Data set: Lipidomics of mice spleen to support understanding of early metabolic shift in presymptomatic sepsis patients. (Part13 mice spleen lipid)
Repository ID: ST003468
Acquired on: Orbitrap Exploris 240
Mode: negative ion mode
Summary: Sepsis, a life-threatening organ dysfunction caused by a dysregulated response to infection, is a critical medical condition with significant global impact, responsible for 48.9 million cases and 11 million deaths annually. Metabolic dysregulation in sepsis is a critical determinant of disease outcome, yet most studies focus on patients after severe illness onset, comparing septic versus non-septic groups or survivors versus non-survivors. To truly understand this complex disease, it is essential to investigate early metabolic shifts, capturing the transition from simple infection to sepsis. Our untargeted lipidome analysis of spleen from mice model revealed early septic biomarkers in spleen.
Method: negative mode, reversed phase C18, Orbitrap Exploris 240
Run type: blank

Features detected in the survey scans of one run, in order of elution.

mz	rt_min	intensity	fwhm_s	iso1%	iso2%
339.914	18.16	2.4e4	16	-	-
254.101	18.16	2.3e4	7	-	-
809.850	18.18	2.9e4	12	-	-
475.886	18.18	2.8e4	27	-	-
234.912	18.18	2.5e4	35	-	-
322.904	18.18	2.3e4	17	-	-
239.067	18.18	2.2e4	12	-	-
724.801	18.19	2.5e4	8	-	-
569.846	18.20	2.3e4	13	-	-
505.137	18.21	2.7e4	49	-	-
456.132	18.21	2.5e4	25	-	-
475.857	18.21	2.4e4	7	-	-
860.848	18.21	2.3e4	10	-	-
725.815	18.21	2.3e4	9	-	-
501.860	18.21	2.2e4	9	-	-
313.164	18.21	2.2e4	24	-	-
808.834	18.22	3.4e4	20	-	-
574.848	18.22	2.9e4	14	-	-
706.812	18.22	2.8e4	13	-	-
649.514	18.22	2.3e4	5	-	-
666.060	18.23	2.5e4	5	-	-
659.825	18.23	2.5e4	7	-	-
490.823	18.23	2.2e4	17	-	-
317.892	18.24	2.5e4	71	-	-
402.885	18.24	2.4e4	16	-	-
860.777	18.24	2.3e4	5	-	-
488.828	18.26	2.7e4	14	-	-
574.177	18.26	2.7e4	11	-	-
424.177	18.26	2.5e4	10	-	-
561.840	18.26	2.4e4	29	-	-
657.828	18.26	2.2e4	13	-	-
320.875	18.27	2.6e4	17	-	-
273.918	18.29	2.3e4	4	-	-
493.112	18.30	2.6e4	8	-	-
757.835	18.30	2.2e4	17	-	-
417.899	18.31	2.8e4	9	-	-
495.109	18.31	2.7e4	18	-	-
305.849	18.31	2.1e4	28	-	-
506.861	18.33	2.8e4	16	-	-
381.958	18.33	2.1e4	11	-	-
867.808	18.33	2.1e4	6	-	-
359.875	18.34	3.6e4	5	-	-
514.164	18.34	2.8e4	76	-	-
652.802	18.35	3.4e4	92	-	-
408.887	18.35	2.3e4	20	-	-
666.060	18.35	2.3e4	9	-	-
520.872	18.36	2.5e4	16	-	-
486.903	18.36	2.5e4	10	-	-
594.167	18.36	2.5e4	7	-	-
517.112	18.36	2.4e4	16	-	-
209.155	18.36	2.1e4	7	-	-
208.937	18.36	2.1e4	19	-	-
689.848	18.37	3.1e4	6	-	-
543.873	18.37	2.5e4	72	-	-
716.842	18.37	2.3e4	9	-	-
529.869	18.40	2.9e4	9	-	-
462.879	18.41	2.3e4	4	-	-
342.969	18.41	2.3e4	20	-	-
521.854	18.42	2.4e4	30	-	-
562.824	18.42	2.3e4	6	-	-
789.790	18.43	3.1e4	27	-	-
494.835	18.43	2.7e4	18	-	-
606.195	18.44	2.4e4	5	-	-
453.867	18.44	2.3e4	34	-	-
492.820	18.44	2.3e4	24	-	-
438.874	18.44	2.3e4	29	-	-
358.860	18.45	2.9e4	29	-	-
734.829	18.45	2.5e4	4	-	-
659.825	18.45	2.3e4	9	-	-
735.845	18.45	2.2e4	11	-	-
422.836	18.46	2.9e4	7	-	-
651.106	18.46	2.8e4	7	-	-
535.289	18.46	2.2e4	9	-	-
356.846	18.46	2.2e4	14	-	-
589.842	18.47	3.0e4	17	-	-
232.932	18.47	2.8e4	10	-	-
634.890	18.47	2.4e4	14	-	-
626.548	18.47	2.3e4	19	-	-
556.874	18.48	2.8e4	18	-	-
484.834	18.48	2.4e4	8	-	-
798.806	18.49	3.7e4	90	-	-
701.809	18.49	2.7e4	39	-	-
665.843	18.49	2.5e4	15	-	-
354.848	18.50	2.7e4	33	-	-
351.941	18.50	2.6e4	17	-	-
493.111	18.50	2.5e4	4	-	-
486.903	18.50	2.2e4	7	-	-
424.177	18.53	2.9e4	9	-	-
630.811	18.53	2.5e4	14	-	-
666.060	18.53	2.4e4	10	-	-
475.858	18.53	2.4e4	9	-	-
588.826	18.53	2.3e4	20	-	-
867.808	18.53	2.3e4	8	-	-
274.961	18.53	2.2e4	6	-	-
596.840	18.53	2.1e4	7	-	-
456.132	18.54	2.2e4	17	-	-
766.784	18.55	2.8e4	5	-	-
516.826	18.55	2.7e4	19	-	-
860.848	18.55	2.1e4	11	-	-
353.200	18.56	3.0e4	28	-	-
313.165	18.57	2.8e4	11	-	-
490.823	18.57	2.5e4	9	-	-
561.841	18.57	2.1e4	7	-	-
494.245	18.58	3.2e4	19	-	-
850.819	18.58	2.9e4	24	-	-
844.801	18.58	2.7e4	10	-	-
519.839	18.58	2.4e4	9	-	-
299.259	18.58	2.2e4	3	-	-
589.842	18.59	2.6e4	19	-	-
628.796	18.59	2.4e4	20	-	-
303.852	18.59	2.3e4	6	-	-
576.864	18.59	2.2e4	9	-	-
642.836	18.59	2.1e4	10	-	-
322.904	18.61	2.4e4	14	-	-
716.842	18.61	2.3e4	7	-	-
424.833	18.61	2.1e4	3	-	-
390.880	18.63	2.9e4	26	-	-
254.101	18.63	2.6e4	24	-	-
301.863	18.63	2.6e4	30	-	-
277.067	18.63	2.2e4	16	-	-
587.827	18.64	3.1e4	19	-	-
535.289	18.64	2.4e4	9	-	-
543.162	18.64	2.3e4	24	-	-
327.180	18.64	2.2e4	30	-	-
286.862	18.65	4.6e4	24	-	-
725.816	18.65	2.8e4	15	-	-
612.848	18.65	2.4e4	9	-	-
679.819	18.66	2.7e4	26	-	-
604.196	18.66	2.4e4	5	-	-
302.899	18.66	2.2e4	20	-	-
396.146	18.67	4.0e4	128	-	-
254.917	18.67	2.6e4	39	-	-
252.927	18.67	2.1e4	30	-	-
656.813	18.68	2.3e4	11	-	-
716.841	18.68	2.1e4	5	-	-
475.858	18.69	2.4e4	6	-	-
574.848	18.70	2.2e4	7	-	-
452.884	18.71	2.7e4	24	-	-
317.892	18.71	2.2e4	11	-	-
515.132	18.71	2.1e4	7	-	-
543.846	18.72	3.2e4	60	-	-
408.887	18.72	2.7e4	39	-	-
451.852	18.72	2.5e4	13	-	-
495.109	18.72	2.3e4	5	-	-
416.075	18.72	2.2e4	11	-	-
209.080	18.74	5.2e4	61	-	-
493.111	18.75	2.6e4	40	-	-
486.903	18.75	2.2e4	19	-	-
420.841	18.75	2.1e4	19	-	-
204.925	18.76	2.3e4	5	-	-
449.312	18.77	3.5e4	84	-	-
525.144	18.77	2.2e4	4	-	-
666.060	18.77	2.2e4	7	-	-
667.858	18.78	2.8e4	34	-	-
574.177	18.78	2.8e4	8	-	-
344.998	18.78	2.4e4	7	-	-
327.180	18.79	2.4e4	5	-	-
305.849	18.79	2.3e4	28	-	-
356.846	18.79	2.2e4	18	-	-
227.931	18.80	2.6e4	7	-	-
390.880	18.80	2.5e4	23	-	-
516.826	18.80	2.4e4	10	-	-
318.937	18.81	2.8e4	9	-	-
273.918	18.81	2.7e4	63	-	-
809.850	18.81	2.5e4	17	-	-
521.854	18.81	2.1e4	14	-	-
369.127	18.82	3.3e4	33	-	-
433.128	18.83	2.9e4	44	-	-
266.968	18.83	2.1e4	7	-	-
606.196	18.86	2.2e4	5	-	-
581.526	18.87	3.5e4	94	-	-
694.786	18.87	2.5e4	15	-	-
424.177	18.87	2.5e4	17	-	-
757.836	18.87	2.4e4	16	-	-
747.806	18.87	2.2e4	13	-	-
242.176	18.87	2.1e4	51	-	-
245.893	18.88	2.9e4	65	-	-
400.926	18.88	2.5e4	9	-	-
247.983	18.88	2.3e4	13	-	-
250.965	18.88	2.2e4	4	-	-
707.844	18.88	2.1e4	15	-	-
496.103	18.89	3.3e4	32	-	-
354.911	18.89	2.4e4	7	-	-
487.305	18.89	2.1e4	5	-	-
789.791	18.90	3.1e4	5	-	-
587.827	18.90	2.5e4	11	-	-
850.819	18.90	2.5e4	7	-	-
455.863	18.90	2.2e4	11	-	-
659.825	18.90	2.2e4	20	-	-
594.167	18.91	2.7e4	51	-	-
554.213	18.91	2.1e4	3	-	-
490.824	18.92	4.1e4	11	-	-
298.156	18.92	4.0e4	93	-	-
228.846	18.92	3.0e4	8	-	-
561.840	18.92	2.5e4	23	-	-
735.845	18.92	2.2e4	15	-	-
556.874	18.92	2.2e4	11	-	-
666.060	18.93	2.3e4	6	-	-
519.838	18.93	2.3e4	11	-	-
299.259	18.93	2.1e4	12	-	-
